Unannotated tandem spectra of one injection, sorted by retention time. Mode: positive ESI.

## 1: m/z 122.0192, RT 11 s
BEGIN PEAKS
62.9294 : 67
72.9373 : 101
78.9971 : 21
80.9451 : 20
90.9372 : 11
90.9476 : 49
97.0076 : 211
99.0031 : 22
103.9556 : 14
113.9640 : 13
116.9661 : 50
122.0192 : 1000
END PEAKS

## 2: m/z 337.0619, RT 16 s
BEGIN PEAKS
62.9821 : 34
72.0811 : 20
132.0032 : 186
138.0525 : 69
146.0188 : 65
160.0347 : 38
164.0294 : 32
175.0454 : 97
178.0087 : 57
189.0607 : 16
203.0767 : 151
204.0244 : 289
217.0563 : 67
221.0532 : 19
221.0875 : 51
233.0512 : 64
235.0662 : 17
247.0666 : 67
261.0457 : 35
265.0638 : 19
279.0560 : 161
337.0617 : 1000
END PEAKS

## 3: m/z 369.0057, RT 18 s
BEGIN PEAKS
50.9335 : 14
56.0557 : 15
61.0228 : 16
74.0258 : 16
80.9479 : 113
82.9448 : 21
91.0478 : 18
112.8956 : 18
307.0029 : 22
308.9785 : 20
325.0103 : 111
369.0037 : 1000
END PEAKS

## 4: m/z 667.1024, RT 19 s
BEGIN PEAKS
315.0793 : 896
331.0544 : 119
375.0114 : 1000
END PEAKS

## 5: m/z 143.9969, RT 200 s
BEGIN PEAKS
84.9598 : 1000
97.0076 : 99
102.9703 : 220
120.0237 : 179
120.9808 : 98
121.9662 : 140
122.0192 : 654
END PEAKS

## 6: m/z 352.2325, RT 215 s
BEGIN PEAKS
50.1449 : 55
50.5383 : 50
54.8136 : 51
60.5752 : 61
62.4580 : 57
62.6188 : 64
65.4642 : 58
72.8179 : 57
72.8222 : 60
97.8175 : 56
130.5946 : 88
178.2339 : 72
197.4440 : 76
209.3574 : 66
249.1936 : 386
264.4876 : 68
292.1990 : 1000
352.2329 : 953
END PEAKS

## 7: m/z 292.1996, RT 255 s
BEGIN PEAKS
99.0246 : 30
132.0661 : 38
160.0601 : 57
274.2164 : 124
292.1988 : 1000
END PEAKS

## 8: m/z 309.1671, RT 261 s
BEGIN PEAKS
59.9815 : 48
305.6911 : 79
309.1661 : 1000
END PEAKS

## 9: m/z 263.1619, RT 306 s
BEGIN PEAKS
93.0698 : 101
104.9420 : 45
121.1011 : 100
182.7987 : 47
263.1616 : 1000
END PEAKS

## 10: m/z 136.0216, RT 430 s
BEGIN PEAKS
50.9937 : 27
75.0735 : 31
75.9799 : 29
91.9108 : 35
93.0703 : 39
94.8999 : 44
96.0680 : 37
107.0857 : 71
109.0759 : 73
136.0217 : 1000
END PEAKS

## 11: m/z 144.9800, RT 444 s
BEGIN PEAKS
62.9295 : 197
103.9556 : 145
121.9662 : 1000
END PEAKS

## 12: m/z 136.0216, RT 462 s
BEGIN PEAKS
66.0998 : 30
109.0760 : 170
136.0218 : 1000
END PEAKS

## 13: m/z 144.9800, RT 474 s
BEGIN PEAKS
62.9295 : 199
103.9556 : 143
121.9662 : 1000
END PEAKS

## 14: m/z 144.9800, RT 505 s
BEGIN PEAKS
62.9295 : 200
103.9556 : 144
121.9662 : 1000
END PEAKS

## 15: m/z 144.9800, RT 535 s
BEGIN PEAKS
62.9295 : 210
103.9556 : 156
121.9662 : 1000
END PEAKS

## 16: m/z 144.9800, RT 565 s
BEGIN PEAKS
62.9295 : 185
103.9556 : 123
121.9662 : 1000
END PEAKS

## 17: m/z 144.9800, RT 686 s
BEGIN PEAKS
62.9294 : 173
103.9557 : 135
121.9662 : 1000
END PEAKS

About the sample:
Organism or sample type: Mus musculus
Acquired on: Q Exactive
Preparation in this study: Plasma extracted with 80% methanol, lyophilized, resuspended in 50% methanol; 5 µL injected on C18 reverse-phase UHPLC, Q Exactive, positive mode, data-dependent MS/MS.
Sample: material: blood plasma; strain: C57BL/6N; method: C18 reverse phase, positive mode, Q Exactive
Project: ONR Primary - plasma
MassIVE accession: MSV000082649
